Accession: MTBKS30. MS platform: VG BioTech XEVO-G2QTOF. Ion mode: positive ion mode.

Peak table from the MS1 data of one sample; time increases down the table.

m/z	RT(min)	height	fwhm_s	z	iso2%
169.978	6.73	3.4e2	4	-	-
495.206	6.74	4.8e2	1	1	-
504.220	6.74	3.5e2	3	-	-
493.187	6.74	3.3e2	1	-	-
110.019	6.74	4.0e2	3	-	-
495.195	6.75	3.6e2	1	-	-
527.185	6.75	4.4e2	1	-	-
184.987	6.78	3.8e2	2	-	-
111.521	6.79	3.9e2	3	-	-
110.019	6.80	4.0e2	2	-	-
111.521	6.80	4.5e2	1	-	-
565.204	6.81	8.4e2	1	-	-
421.235	6.82	4.9e2	1	-	-
421.244	6.82	7.5e2	1	-	-
184.986	6.82	3.4e2	2	-	-
158.963	6.82	7.0e2	2	-	-
566.223	6.82	4.3e2	1	-	-
90.507	6.83	3.2e2	1	-	-
393.248	6.84	7.8e2	1	-	-
520.215	6.84	6.8e2	2	-	-
139.988	6.84	3.2e2	1	-	-
607.155	6.84	3.4e2	1	-	-
228.198	6.85	3.6e2	1	-	-
586.228	6.85	5.7e2	1	-	-
403.226	6.85	3.6e2	2	-	-
520.194	6.85	3.3e2	1	-	-
586.244	6.85	3.8e2	2	-	-
586.217	6.86	3.8e2	1	-	-
520.208	6.86	4.7e2	2	-	-
139.985	6.86	3.1e2	1	-	-
566.226	6.87	4.1e2	2	-	-
393.239	6.88	3.5e2	0	-	-
566.204	6.88	3.6e2	1	-	-
184.987	6.89	3.6e2	1	-	-
228.197	6.89	4.4e2	5	-	-
689.361	6.89	3.5e2	1	1	-
534.216	6.90	5.9e2	2	-	-
405.282	6.90	3.1e2	1	-	-
671.347	6.91	7.6e2	2	-	-
689.345	6.91	4.3e2	2	-	-
158.965	6.91	4.8e2	1	-	-
630.266	6.91	4.0e2	2	-	-
630.283	6.92	4.2e2	1	-	-
689.358	6.92	3.6e2	1	-	-
441.301	6.92	3.8e2	2	-	-
671.356	6.92	3.3e2	1	-	-
534.232	6.93	7.0e2	1	-	-
139.988	6.93	3.9e2	1	-	-
158.001	6.94	3.7e2	1	-	-
535.225	6.95	4.3e2	1	1	-
184.987	6.95	3.2e2	2	-	-
158.154	6.96	7.3e2	4	-	-
110.019	6.96	4.3e2	1	-	-
139.987	6.99	3.8e2	1	-	-
90.508	7.00	3.4e2	1	-	-
158.961	7.01	8.8e2	24	-	-
90.504	7.01	4.3e2	1	-	-
184.985	7.01	4.7e2	2	-	-
539.256	7.03	5.7e2	0	-	-
186.957	7.03	3.1e2	1	-	-
540.279	7.03	3.3e2	1	-	-
90.505	7.04	3.6e2	1	-	-
521.264	7.04	7.9e2	1	-	-
406.277	7.04	3.2e2	2	-	-
521.248	7.05	5.0e2	1	-	-
405.280	7.05	8.2e2	2	-	-
423.288	7.05	7.4e2	1	-	-
540.270	7.05	4.1e2	2	-	-
423.285	7.05	4.2e2	2	-	-
423.300	7.06	3.4e2	2	-	-
521.257	7.06	7.3e2	1	1	-
110.020	7.06	3.4e2	3	-	-
111.520	7.06	3.4e2	3	-	-
139.986	7.06	3.9e2	1	-	-
214.093	7.07	3.6e2	1	-	-
405.275	7.07	7.3e2	1	-	-
423.294	7.08	3.6e2	1	-	-
214.088	7.08	4.0e2	2	-	-
110.019	7.09	4.8e2	2	-	-
90.507	7.10	3.2e2	1	-	-
163.039	7.10	3.6e2	3	-	-
184.987	7.13	3.3e2	2	-	-
529.195	7.13	3.9e2	1	-	-
139.989	7.14	3.5e2	2	-	-
90.505	7.14	5.1e2	1	-	-
529.200	7.15	3.7e2	1	-	-
589.215	7.16	6.9e2	2	-	-
590.219	7.17	3.3e2	1	-	-
589.192	7.17	4.0e2	1	-	-
184.984	7.18	3.5e2	3	-	-
139.990	7.18	3.4e2	1	-	-
529.193	7.18	6.2e2	1	-	-
184.987	7.20	3.7e2	1	-	-
529.181	7.20	3.1e2	2	-	-
111.521	7.21	3.6e2	1	-	-
156.991	7.22	3.1e2	1	-	-
158.962	7.23	7.2e2	5	-	-
110.019	7.24	3.6e2	2	-	-
110.021	7.25	4.5e2	1	-	-
184.981	7.26	3.2e2	1	-	-
184.985	7.27	4.3e2	6	-	-
163.036	7.27	3.1e2	1	-	-
169.976	7.30	4.2e2	2	-	-
90.505	7.31	4.2e2	2	-	-
184.988	7.32	3.2e2	1	-	-
142.124	7.32	3.1e2	1	-	-
111.521	7.35	3.5e2	4	-	-
163.039	7.35	3.0e2	1	-	-
158.961	7.35	8.3e2	2	-	-
110.020	7.36	4.0e2	2	-	-
153.127	7.36	3.1e2	1	-	-
184.985	7.37	4.5e2	2	-	-
90.502	7.37	3.1e2	1	-	-
163.039	7.38	3.3e2	1	-	-
111.521	7.40	3.6e2	3	-	-
184.985	7.40	4.6e2	3	-	-
163.038	7.40	3.0e2	4	-	-
90.506	7.41	4.1e2	2	-	-
90.506	7.43	4.3e2	0	-	-
450.244	7.46	4.8e2	1	1	-
139.988	7.46	3.4e2	5	-	-
484.269	7.47	4.8e2	3	-	-
111.522	7.47	3.1e2	1	-	-
512.306	7.47	7.0e2	2	-	-
90.504	7.47	3.1e2	1	-	-
505.199	7.48	6.1e2	2	1	17
505.209	7.49	5.0e2	1	-	-
450.232	7.50	4.5e2	1	-	-
90.506	7.50	4.1e2	3	-	-
184.989	7.50	3.1e2	2	-	-
110.019	7.51	3.9e2	2	-	-
450.240	7.52	3.4e2	1	-	-
184.986	7.52	5.1e2	3	-	-
113.015	7.53	3.0e2	0	-	-
449.235	7.54	4.2e2	1	-	-
158.961	7.54	5.8e2	6	-	-
142.123	7.56	3.4e2	3	-	-
111.521	7.56	4.5e2	1	-	-
90.507	7.57	4.5e2	1	-	-
163.040	7.60	3.3e2	2	-	-
139.987	7.62	4.7e2	3	-	-
184.983	7.62	4.8e2	1	-	-
209.061	7.62	8.7e2	3	-	-
169.977	7.63	3.1e2	1	-	-
111.522	7.63	4.0e2	1	-	-
90.506	7.63	4.2e2	5	-	-
184.986	7.64	4.1e2	2	-	-
163.037	7.65	4.2e2	1	-	-
158.961	7.65	5.5e2	11	-	-
184.987	7.65	3.3e2	1	-	-
163.041	7.66	3.3e2	1	-	-
184.990	7.67	3.1e2	1	-	-
251.198	7.67	3.1e2	0	-	-
326.091	7.69	7.6e2	1	-	-
184.986	7.70	5.6e2	2	-	-
556.251	7.70	3.6e2	4	-	-
316.105	7.70	5.6e2	1	-	-
529.219	7.71	3.2e2	1	-	-
90.504	7.71	4.3e2	1	-	-
529.231	7.71	4.8e2	2	-	-
326.590	7.71	3.6e2	3	-	-
1022.372	7.71	8.7e2	1	-	-
1022.411	7.71	7.5e2	1	-	-
142.124	7.71	3.2e2	2	-	-
295.223	7.71	3.2e2	0	-	-
308.111	7.72	5.2e2	1	-	-
327.085	7.72	3.2e2	1	-	-
1023.399	7.72	4.6e2	1	-	-
345.601	7.72	4.1e2	2	-	-
324.090	7.72	3.9e2	4	-	-
552.229	7.72	5.8e2	1	-	-
550.156	7.73	3.5e2	2	-	-
305.573	7.73	4.6e2	4	-	-
316.101	7.73	7.1e2	3	1	-
326.081	7.73	7.1e2	1	-	-
1059.354	7.73	3.1e2	1	-	-
111.524	7.73	3.3e2	1	-	-
493.195	7.74	8.6e2	1	-	-
1021.406	7.74	7.8e2	1	1	-
549.145	7.74	5.6e2	2	-	-
305.074	7.75	3.1e2	2	-	-
549.168	7.75	4.6e2	1	-	-
326.085	7.76	5.1e2	1	-	-
139.991	7.77	3.1e2	1	-	-
111.521	7.77	4.4e2	6	-	-
325.098	7.78	3.2e2	2	-	-
163.040	7.79	3.5e2	2	-	-
269.211	7.82	3.4e2	3	-	-
184.985	7.82	5.8e2	4	-	-
269.215	7.82	3.3e2	1	-	-
281.252	7.83	3.2e2	2	-	-
184.982	7.86	3.1e2	3	-	-
139.988	7.86	4.3e2	2	-	-
90.506	7.87	4.4e2	1	-	-
142.123	7.87	4.0e2	2	-	-
251.198	7.87	3.9e2	1	-	-
90.504	7.87	3.1e2	1	-	-
110.020	7.87	3.2e2	3	-	-
184.985	7.90	5.7e2	2	-	-
163.039	7.90	4.6e2	1	-	-
158.961	7.91	5.8e2	5	-	-
90.504	7.95	4.2e2	1	-	-
110.020	7.95	4.1e2	3	-	-
90.508	7.95	4.2e2	1	-	-
184.987	7.96	5.3e2	4	-	-
90.507	7.99	3.8e2	1	-	-
158.958	7.99	3.3e2	1	-	-
295.229	8.00	3.2e2	1	-	-
111.522	8.00	5.1e2	1	-	-
139.990	8.01	3.8e2	3	-	-
223.988	8.02	3.5e2	0	-	-
110.021	8.02	3.4e2	1	-	-
281.248	8.04	4.3e2	4	-	-
142.123	8.06	3.2e2	2	-	-
182.963	8.06	3.1e2	1	-	-
163.038	8.09	3.3e2	2	-	-
90.506	8.09	4.5e2	6	-	-
90.509	8.10	3.2e2	1	-	-
281.246	8.11	4.0e2	1	-	-
163.042	8.14	3.3e2	1	-	-
184.985	8.14	6.9e2	5	-	-
110.020	8.14	3.6e2	7	-	-
111.521	8.15	4.7e2	3	-	-
281.251	8.16	4.0e2	2	-	-
158.961	8.16	5.7e2	3	-	-
142.122	8.18	3.2e2	1	-	-
163.038	8.20	4.4e2	1	-	-
90.507	8.20	4.0e2	2	-	-
113.017	8.21	3.2e2	3	-	-
139.991	8.21	3.2e2	1	-	-
184.982	8.22	5.0e2	1	-	-
90.504	8.22	4.7e2	3	-	-
139.985	8.23	4.0e2	1	-	-
113.017	8.23	3.3e2	4	-	-
281.249	8.24	3.2e2	1	-	-
279.236	8.24	3.2e2	1	-	-
110.020	8.24	3.5e2	1	-	-
163.037	8.25	3.2e2	3	-	-
184.985	8.27	6.6e2	4	-	-
163.037	8.28	3.9e2	3	-	-
279.233	8.28	3.1e2	2	-	-
139.988	8.29	4.9e2	3	-	-
158.961	8.31	5.0e2	8	-	-
110.019	8.31	3.2e2	4	-	-
113.016	8.34	3.1e2	3	-	-
90.505	8.34	5.0e2	5	-	-
158.962	8.34	4.2e2	3	-	-
163.041	8.36	3.6e2	2	-	-
142.122	8.36	3.3e2	6	-	-
281.247	8.36	3.1e2	1	-	-
158.960	8.38	4.7e2	2	-	-
297.244	8.38	3.5e2	3	-	-
186.980	8.38	3.2e2	3	-	-
113.016	8.39	3.5e2	1	-	-
184.985	8.40	7.3e2	5	-	-
139.985	8.42	3.5e2	2	-	-
110.019	8.42	3.6e2	4	-	-
163.040	8.43	3.8e2	2	-	-
158.964	8.43	3.2e2	1	-	-
90.506	8.43	5.3e2	3	-	-
139.987	8.44	5.5e2	1	-	-
90.502	8.44	3.5e2	1	-	-
279.232	8.45	4.1e2	1	-	-
158.959	8.46	4.4e2	1	-	-
142.123	8.48	3.7e2	1	-	-
184.992	8.48	3.2e2	1	-	-
111.521	8.49	4.7e2	4	-	-
281.245	8.49	3.2e2	2	-	-
110.020	8.49	3.5e2	0	-	-
111.523	8.49	5.1e2	1	-	-
184.983	8.49	5.1e2	1	-	-
184.982	8.52	4.6e2	2	1	67
279.227	8.52	4.3e2	2	-	-
142.124	8.52	3.7e2	1	-	-
163.039	8.54	5.0e2	1	-	-
158.961	8.54	3.9e2	3	-	-
184.980	8.56	5.3e2	1	-	-
163.039	8.56	3.6e2	1	-	-
163.036	8.57	3.9e2	1	-	-
279.229	8.57	4.5e2	1	-	-
139.990	8.57	4.3e2	1	-	-
90.506	8.57	5.2e2	2	-	-
184.985	8.58	6.9e2	4	-	-
184.980	8.58	3.3e2	1	-	-
184.988	8.60	6.1e2	2	-	-
142.120	8.61	3.1e2	2	-	-
297.244	8.61	3.4e2	1	-	-
279.231	8.62	5.0e2	2	-	-
110.020	8.62	3.0e2	4	-	-
279.236	8.62	3.4e2	1	-	-
224.164	8.63	3.3e2	2	-	-
184.985	8.63	6.0e2	5	-	-
90.503	8.64	3.9e2	2	-	-
112.519	8.64	3.7e2	1	-	-
163.039	8.64	3.5e2	1	-	-
139.983	8.67	3.2e2	1	-	-
184.992	8.68	4.2e2	0	-	-
184.978	8.68	3.2e2	1	1	-
90.506	8.69	5.3e2	5	-	-
142.123	8.69	3.7e2	2	-	-
163.039	8.70	3.4e2	1	-	-
297.240	8.70	3.3e2	1	-	-
142.121	8.70	3.3e2	1	-	-
156.991	8.73	3.1e2	1	-	-
184.985	8.74	7.1e2	9	-	-
113.018	8.74	3.2e2	1	-	-
112.517	8.75	3.4e2	1	-	-
158.957	8.76	3.2e2	2	-	-
142.125	8.76	3.2e2	1	-	-
111.518	8.77	4.0e2	2	-	-
110.019	8.78	3.8e2	1	-	-
224.164	8.78	3.1e2	1	-	-
163.040	8.78	4.0e2	1	-	-
112.519	8.79	3.5e2	1	-	-
281.248	8.79	3.3e2	1	-	-
90.504	8.81	4.8e2	2	-	-
113.017	8.81	4.1e2	1	-	-
91.502	8.82	3.1e2	1	-	-
163.039	8.87	3.5e2	2	-	-
91.503	8.87	3.6e2	1	-	-
279.231	8.87	3.4e2	2	1	-
90.502	8.87	3.2e2	1	-	-
158.960	8.88	3.7e2	2	-	-
142.120	8.88	3.2e2	1	-	-
139.990	8.90	3.8e2	1	-	-
112.519	8.90	3.3e2	2	-	-
186.978	8.92	3.7e2	3	-	-
163.039	8.92	3.8e2	3	-	-
142.122	8.92	4.2e2	4	-	-
279.231	8.93	3.5e2	2	-	-
111.521	8.93	6.8e2	2	-	-
142.124	8.94	3.2e2	1	-	-
186.982	8.94	3.2e2	5	-	-
139.987	8.96	5.8e2	11	-	-
113.017	8.96	3.2e2	2	-	-
90.505	8.98	5.1e2	7	-	-
110.018	8.98	3.6e2	1	-	-
112.518	8.99	4.3e2	2	-	-
142.121	9.00	3.4e2	1	-	-
139.986	9.00	4.8e2	1	-	-
279.229	9.00	3.6e2	1	-	-
142.124	9.02	3.1e2	1	-	-
113.016	9.03	3.4e2	2	-	-
186.981	9.04	4.1e2	2	-	-
142.124	9.04	3.2e2	1	-	-
158.962	9.05	3.3e2	2	-	-
90.505	9.05	5.8e2	2	-	-
184.986	9.06	8.2e2	1	-	-
142.121	9.07	3.9e2	5	-	-
284.326	9.08	4.3e2	1	-	-
163.040	9.09	3.2e2	3	-	-
110.019	9.10	3.0e2	2	-	-
113.015	9.10	3.9e2	2	-	-
142.124	9.11	3.3e2	1	-	-
520.336	9.11	3.5e2	2	1	-
113.018	9.12	3.5e2	1	-	-
142.124	9.14	4.3e2	1	-	-
186.982	9.14	3.4e2	1	-	-
113.018	9.15	3.9e2	1	-	-
90.505	9.15	6.3e2	8	-	-
139.988	9.16	6.1e2	4	-	-
200.198	9.16	3.6e2	1	-	-
91.504	9.17	4.1e2	1	-	-
113.016	9.18	4.8e2	3	-	-
142.122	9.18	4.7e2	2	-	-
139.983	9.18	4.0e2	1	-	-
112.518	9.19	3.9e2	3	-	-
255.235	9.21	3.2e2	2	-	-
111.520	9.22	6.4e2	4	-	-
90.506	9.22	6.0e2	3	-	-
110.019	9.23	3.2e2	1	-	-
186.981	9.23	3.3e2	2	-	-
139.986	9.24	5.8e2	4	-	-
90.507	9.24	4.8e2	1	-	-
113.016	9.25	4.3e2	1	-	-
141.983	9.26	3.1e2	1	-	-
139.988	9.27	6.1e2	3	-	-
186.982	9.28	3.3e2	2	-	-
139.989	9.30	4.8e2	1	-	-
186.982	9.32	4.5e2	2	-	-
111.521	9.33	7.1e2	7	-	-
142.122	9.33	4.1e2	4	-	-
90.509	9.34	4.1e2	0	-	-
131.533	9.34	3.6e2	1	-	-
111.519	9.35	4.5e2	2	-	-
90.505	9.37	6.1e2	6	-	-
223.983	9.37	3.4e2	2	-	-
186.983	9.38	3.7e2	1	-	-
224.166	9.40	3.3e2	4	-	-
131.534	9.41	3.6e2	1	-	-
186.980	9.41	3.4e2	2	-	-
163.040	9.44	4.8e2	3	-	-
255.233	9.45	3.1e2	1	-	-
90.504	9.45	6.9e2	1	-	-
139.987	9.45	6.5e2	8	-	-
141.983	9.47	3.7e2	3	-	-
112.519	9.47	3.7e2	2	-	-
163.037	9.47	4.0e2	3	-	-
224.165	9.48	3.4e2	1	1	-
158.961	9.49	3.3e2	2	-	-
